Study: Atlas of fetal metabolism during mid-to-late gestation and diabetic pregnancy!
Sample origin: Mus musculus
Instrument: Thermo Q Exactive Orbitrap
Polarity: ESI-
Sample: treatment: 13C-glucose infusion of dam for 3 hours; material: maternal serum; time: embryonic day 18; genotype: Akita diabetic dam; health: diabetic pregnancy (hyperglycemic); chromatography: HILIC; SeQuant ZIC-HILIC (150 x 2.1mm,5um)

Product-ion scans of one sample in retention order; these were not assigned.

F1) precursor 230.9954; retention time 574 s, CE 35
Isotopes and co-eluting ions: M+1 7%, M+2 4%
{"ions": {"151.0384": 1.00, "230.9957": 0.18, "107.0485": 0.13, "133.0125": 0.05, "95.9507": 0.03, "187.0054": 0.03}}

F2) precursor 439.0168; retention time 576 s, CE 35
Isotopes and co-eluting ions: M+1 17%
{"ions": {"230.9957": 1.00, "151.0386": 0.64, "187.0062": 0.03, "107.0487": 0.03, "95.9505": 0.02}}

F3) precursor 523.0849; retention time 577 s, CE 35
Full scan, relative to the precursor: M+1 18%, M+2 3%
{"ions": {"230.9958": 1.00, "151.0385": 0.56, "187.0058": 0.03, "128.0336": 0.02, "107.0486": 0.02}}

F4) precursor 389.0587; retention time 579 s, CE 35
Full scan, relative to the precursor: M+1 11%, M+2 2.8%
{"ions": {"291.0823": 1.00, "159.1123": 0.79, "273.0718": 0.60, "88.0388": 0.33, "157.0966": 0.32, "201.0865": 0.30, "247.0924": 0.17, "203.1022": 0.13, "215.0660": 0.12, "185.0917": 0.11, "187.0708": 0.11, "75.0071": 0.06, "143.0809": 0.06, "171.0761": 0.06, "229.0822": 0.05, "114.0546": 0.05, "189.0868": 0.04, "132.0285": 0.04, "96.9586": 0.03, "145.0970": 0.03, "233.0774": 0.03, "86.0231": 0.02, "131.0809": 0.02}}

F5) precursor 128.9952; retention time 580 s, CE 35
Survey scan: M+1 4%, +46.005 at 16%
{"ions": {"128.9952": 1.00, "58.9924": 0.84, "68.9942": 0.73, "85.0278": 0.07, "67.0175": 0.03, "82.0958": 0.03, "74.0234": 0.03, "84.0076": 0.02, "78.9573": 0.02}}

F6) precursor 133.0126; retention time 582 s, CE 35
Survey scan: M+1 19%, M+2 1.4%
{"ions": {"115.0021": 1.00, "71.0123": 0.45, "133.0125": 0.40, "116.0054": 0.12, "72.9915": 0.08, "89.0228": 0.07, "72.0155": 0.04}}

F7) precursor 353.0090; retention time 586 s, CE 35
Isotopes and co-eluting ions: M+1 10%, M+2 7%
{"ions": {"265.0297": 1.00, "309.0194": 0.30, "237.0347": 0.13, "211.9668": 0.07, "353.0095": 0.04, "183.9711": 0.04, "283.0402": 0.02, "114.9500": 0.02}}

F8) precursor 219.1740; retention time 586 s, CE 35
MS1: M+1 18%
{"ions": {"219.1742": 1.00, "219.2095": 0.01, "219.0899": 0.01, "219.1289": 0.01, "219.2493": 0.01}}

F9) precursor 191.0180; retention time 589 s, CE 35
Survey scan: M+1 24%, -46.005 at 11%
{"ions": {"111.0072": 1.00, "87.0072": 0.68, "85.0279": 0.41, "112.0106": 0.11, "129.0178": 0.08, "191.0183": 0.06, "57.0330": 0.05, "88.0105": 0.04, "86.0312": 0.03}}

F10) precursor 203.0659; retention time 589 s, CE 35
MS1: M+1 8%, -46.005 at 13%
{"ions": {"115.0861": 1.00, "159.0760": 0.49, "88.0389": 0.14, "203.0658": 0.13, "141.0652": 0.09, "185.0553": 0.09, "159.1118": 0.08, "157.0602": 0.04, "114.0543": 0.03, "59.0123": 0.03, "97.0278": 0.02}}

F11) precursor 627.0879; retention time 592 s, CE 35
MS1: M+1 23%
{"ions": {"291.0823": 1.00, "309.0197": 0.76, "159.1123": 0.74, "273.0716": 0.60, "265.0299": 0.50, "88.0387": 0.26, "157.0965": 0.24, "201.0863": 0.24, "247.0925": 0.24, "367.9960": 0.17, "353.0094": 0.13, "203.1020": 0.13, "215.0661": 0.10, "336.0055": 0.09, "185.0914": 0.08, "187.0704": 0.08, "229.0823": 0.06, "171.0762": 0.06, "281.9972": 0.06, "143.0812": 0.05, "114.0546": 0.04, "335.0444": 0.04, "189.0872": 0.04, "75.0070": 0.04, "132.0285": 0.03, "86.0231": 0.03, "233.0766": 0.03, "159.1325": 0.02}}

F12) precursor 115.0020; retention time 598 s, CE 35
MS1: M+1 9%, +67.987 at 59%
{"ions": {"71.0123": 1.00, "115.0023": 0.11, "71.0486": 0.10, "79.9557": 0.06, "68.9943": 0.05, "59.0124": 0.05, "111.1456": 0.04, "72.0437": 0.04, "63.9568": 0.04, "97.9905": 0.04, "63.9460": 0.04, "90.9602": 0.03, "64.9179": 0.03}}
